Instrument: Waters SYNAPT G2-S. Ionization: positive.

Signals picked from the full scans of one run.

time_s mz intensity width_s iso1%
401 373.199 2.7e3 24 -
401 189.165 2.7e3 16 -
401 475.190 2.7e3 25 -
401 307.190 2.4e3 42 -
401 207.175 2.2e3 37 -
401 235.170 2.1e3 41 -
401 316.158 1.5e3 29 -
401 193.122 1.2e3 25 -
401 407.205 1.2e3 32 -
401 175.149 9.3e2 87 -
401 287.163 5.8e2 49 -
405 483.220 2.9e3 42 37
405 232.997 2.6e3 29 -
405 309.167 1.6e3 24 -
405 375.214 1.1e3 20 -
405 453.246 8.3e2 32 -
409 353.193 2.7e3 29 -
409 359.184 2.2e3 16 -
409 648.335 2.2e3 29 -
409 333.168 2.1e3 20 -
409 363.179 1.8e3 41 -
409 521.271 1.7e3 24 -
409 195.138 1.5e3 61 -
409 257.227 1.4e3 16 -
409 425.214 1.4e3 37 -
409 341.193 1.3e3 24 -
409 509.235 1.1e3 66 -
409 166.086 1.1e3 20 -
409 337.199 6.7e2 53 -
413 455.223 2.6e3 17 -
413 275.125 1.5e3 25 -
417 533.235 2.6e3 25 -
417 261.147 1.5e3 82 -
417 309.205 1.4e3 41 -
417 277.217 1.3e3 20 -
417 215.180 6.8e2 29 -
417 493.240 5.6e2 40 -
417 170.996 5.4e2 24 -
417 233.116 3.6e2 49 -
422 511.226 2.3e3 37 -
422 395.168 2.2e3 32 -
422 479.225 2.1e3 32 -
422 163.149 1.2e3 63 -
422 483.253 1.2e3 17 -
422 319.227 6.9e2 25 -
422 523.252 6.1e2 33 -
422 213.163 5.4e2 37 -
425 267.170 2.9e3 20 -
425 251.102 2.0e3 17 -
425 173.133 1.9e3 17 -
425 291.091 1.5e3 17 -
425 487.249 1.4e3 20 -
425 432.311 1.3e3 17 -
425 227.143 1.2e3 12 -
425 185.133 8.7e2 12 -
425 303.230 6.8e2 29 -
430 437.252 2.8e3 25 -
430 377.229 2.0e3 32 -
430 373.274 1.8e3 25 -
430 467.222 1.6e3 32 -
430 403.106 1.2e3 16 -
430 308.207 8.0e2 20 -
430 287.201 5.8e2 24 -
430 371.183 5.2e2 37 -
434 339.178 2.0e3 25 -
434 287.096 1.4e3 16 -
434 523.289 7.3e2 29 -
437 515.223 2.1e3 20 -
437 495.255 1.6e3 20 -
437 469.240 1.4e3 37 -
442 271.188 2.0e3 16 -
442 240.233 1.7e3 20 -
442 203.180 1.3e3 23 -
442 295.188 3.7e2 32 -
442 181.072 3.6e2 132 -
442 156.890 3.5e2 33 -
442 333.204 3.4e2 28 -
446 419.204 2.9e3 16 -
446 139.989 2.7e3 154 -
446 230.248 2.0e3 12 -
446 441.186 9.5e2 21 -
446 140.996 3.1e2 21 -
450 493.277 2.1e3 13 -
450 405.225 1.1e3 21 -
450 251.160 2.8e2 61 -
454 449.251 2.1e3 20 -
454 323.184 1.7e3 16 -
454 100.958 1.7e3 171 -
454 433.183 4.8e2 20 -
454 365.194 4.1e2 33 -
454 110.009 3.6e2 28 -
458 350.254 2.7e3 23 35
458 115.965 1.6e3 113 -
458 339.249 8.3e2 20 -
458 487.230 5.4e2 36 -
458 491.262 4.8e2 32 -
458 220.935 3.8e2 33 -
458 357.203 3.1e2 28 -
458 577.519 2.4e2 41 -
462 219.175 1.5e3 28 -
